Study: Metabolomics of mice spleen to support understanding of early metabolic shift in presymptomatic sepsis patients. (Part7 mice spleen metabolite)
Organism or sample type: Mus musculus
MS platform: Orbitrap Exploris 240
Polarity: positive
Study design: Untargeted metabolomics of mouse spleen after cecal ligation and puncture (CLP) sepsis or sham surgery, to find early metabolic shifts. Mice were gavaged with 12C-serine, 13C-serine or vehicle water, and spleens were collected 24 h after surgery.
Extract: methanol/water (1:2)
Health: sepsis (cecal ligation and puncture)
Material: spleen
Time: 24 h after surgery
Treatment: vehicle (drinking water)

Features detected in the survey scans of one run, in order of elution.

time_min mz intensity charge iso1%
9.98 371.101 4.3e5 1 33
9.98 480.157 3.9e5 1 41
9.98 445.120 3.7e5 1 45
9.98 223.064 2.5e5 - -
9.99 297.082 3.6e5 - -
10.03 402.358 1.9e6 1 25
10.03 566.322 4.9e5 1 32
10.04 542.321 2.7e5 - -
10.05 272.258 1.4e6 1 19
10.05 353.230 3.5e5 1 23
10.05 294.240 3.3e5 - -
10.16 228.232 9.4e5 1 14
10.19 299.258 7.7e5 1 21
10.19 313.274 4.6e5 1 22
10.26 261.242 5.7e5 - -
10.27 568.340 3.4e5 1 42
10.28 363.172 7.4e5 1 20
10.28 385.154 4.1e5 1 29
10.29 283.263 3.7e5 - -
10.34 544.340 7.4e5 1 30
10.40 520.340 6.0e5 1 22
10.45 471.236 5.4e5 1 20
10.45 364.342 5.3e5 1 27
10.45 444.299 3.3e5 1 27
10.45 449.255 2.9e5 - -
10.46 371.101 4.9e5 1 25
10.51 228.232 4.1e5 - -
10.52 688.521 3.0e5 1 38
10.60 488.325 8.4e5 1 23
10.60 408.368 6.6e5 1 26
10.60 556.442 5.6e5 - -
10.60 379.238 4.9e5 1 29
10.60 515.262 3.2e5 1 27
10.60 493.281 2.4e5 - -
10.61 250.086 3.2e5 - -
10.63 188.128 2.8e5 - -
10.64 325.235 1.8e6 1 17
10.64 172.133 8.2e5 1 10
10.64 303.253 7.3e5 1 13
10.64 194.115 6.8e5 - -
10.64 285.242 6.4e5 1 17
10.65 468.390 5.3e5 1 28
10.65 173.117 2.4e5 - -
10.67 424.363 3.2e5 - -
10.71 705.437 2.4e5 2 110
10.72 532.351 7.9e5 1 21
10.72 452.395 7.7e5 1 24
10.74 644.494 3.8e5 1 35
10.76 683.424 4.7e5 2 71
10.77 661.411 5.1e5 2 81
10.78 600.468 4.6e5 - -
10.81 639.398 6.4e5 2 94
10.83 496.421 7.8e5 1 26
10.83 512.416 5.5e5 - -
10.84 576.378 3.5e5 1 30
10.85 617.385 7.5e5 2 78
10.86 336.326 3.2e5 - -
10.87 595.372 8.6e5 2 70
10.90 573.359 9.9e5 2 74
10.94 551.345 1.0e6 2 61
10.94 540.447 4.0e5 1 37
10.94 368.425 3.5e5 - -
10.95 698.264 9.0e5 - -
10.95 620.404 2.5e5 - -
10.96 399.359 4.6e5 1 32
10.97 584.438 2.9e5 - -
10.98 529.332 9.1e5 2 56
10.99 732.547 3.6e5 1 40
11.01 507.319 5.7e5 2 66
11.03 253.214 7.0e5 1 17
11.03 688.521 4.8e5 1 36
11.03 255.232 4.4e5 - -
11.04 952.579 2.4e5 1 53
11.06 644.494 6.5e5 1 35
11.06 485.306 4.2e5 1 24
11.08 413.266 1.0e6 - -
11.08 683.294 6.3e5 - -
11.08 908.552 3.7e5 1 61
11.09 600.468 7.3e5 1 37
11.11 556.442 8.9e5 1 31
11.12 864.526 4.4e5 1 55
11.12 414.270 2.7e5 - -
11.12 71.086 2.5e5 - -
11.14 512.416 1.1e6 1 24
11.14 678.338 4.4e5 - -
11.15 661.312 2.9e5 - -
11.16 699.267 3.1e5 - -
11.17 820.500 4.6e5 1 53
11.18 275.258 2.3e6 1 17
11.18 682.290 2.1e6 - -
11.18 468.390 1.2e6 1 28
11.18 292.285 3.4e5 - -
11.19 654.332 1.8e6 1 34
11.19 424.363 1.2e6 1 31
11.19 659.287 3.5e5 - -
11.19 637.305 2.5e5 1 41
11.21 380.337 9.1e5 1 22
11.21 363.311 5.8e5 1 22
11.21 776.473 4.6e5 1 52
11.22 319.284 9.8e5 1 22
11.22 336.311 6.3e5 1 20
11.26 732.447 3.9e5 1 53
11.28 269.247 3.7e5 - -
11.29 660.308 8.6e5 - -
11.30 688.420 3.0e5 1 57
11.32 644.395 2.3e5 1 67
11.33 349.238 2.3e5 - -
11.39 746.562 2.6e5 1 46
11.44 702.536 4.2e5 1 45
11.48 553.408 4.8e5 1 36
11.49 548.452 2.4e5 - -
11.50 658.510 6.0e5 1 39
11.52 614.484 7.5e5 1 40
11.54 570.458 8.3e5 1 37
11.56 526.431 8.4e5 1 33
11.60 482.405 8.0e5 1 30
11.63 394.353 2.7e5 - -
11.64 371.363 2.8e5 - -
11.65 438.379 5.9e5 - -
11.65 255.232 4.3e5 1 20
11.68 315.253 4.7e5 1 21
11.70 746.562 2.4e5 1 38
11.73 371.315 1.2e6 1 25
11.73 393.298 2.8e5 1 25
11.74 554.176 7.4e5 1 44
11.74 702.536 3.9e5 - -
11.74 371.101 3.9e5 1 40
11.83 614.484 6.3e5 - -
11.84 430.389 7.7e5 1 26
11.86 570.458 7.6e5 - -
11.88 527.435 2.4e5 - -
11.90 440.410 9.7e5 1 33
11.90 377.229 2.6e5 - -
11.95 642.479 2.6e5 - -
11.99 300.290 3.7e5 1 20
12.00 388.394 2.7e5 1 31
12.01 87.083 4.9e5 - -
12.01 598.453 3.0e5 1 35
12.10 554.429 2.8e5 - -
12.19 278.245 8.3e5 1 20
12.19 510.400 2.7e5 1 30
12.28 570.458 3.0e5 - -
12.32 526.431 2.6e5 1 31
12.33 479.371 3.1e5 - -
12.37 482.405 2.7e5 1 33
12.40 438.379 2.4e5 - -
12.41 289.274 2.9e5 - -
12.42 353.266 9.5e5 1 20
12.44 439.378 2.3e5 1 36
12.45 333.300 2.3e5 - -
12.70 628.499 3.3e5 1 34
12.78 584.473 3.6e5 1 31
12.81 540.447 4.3e5 1 30
12.88 496.421 4.1e5 1 33
12.91 304.261 3.2e5 - -
12.91 452.395 2.9e5 1 31
12.92 282.279 1.0e6 1 19
13.01 348.311 1.7e6 1 22
13.01 683.543 4.0e5 1 43
13.01 239.237 3.5e5 - -
13.02 369.240 1.4e6 1 22
13.02 362.327 3.5e5 1 25
13.02 374.307 2.8e5 - -
13.10 540.447 2.4e5 1 33
13.27 584.473 2.7e5 1 28
13.31 540.447 2.7e5 1 37
13.37 496.421 2.9e5 1 30
13.60 87.083 5.7e5 - -
13.79 366.373 2.5e5 - -
13.89 540.447 2.8e5 1 30
13.96 496.421 3.3e5 1 36
14.03 452.395 2.9e5 1 30
14.06 303.289 2.4e5 - -
14.11 654.259 5.7e5 - -
14.11 649.303 3.3e5 - -
14.11 670.233 2.6e5 1 29
14.85 412.378 2.5e5 1 30
14.92 628.195 4.0e5 - -
14.92 629.196 2.7e5 - -
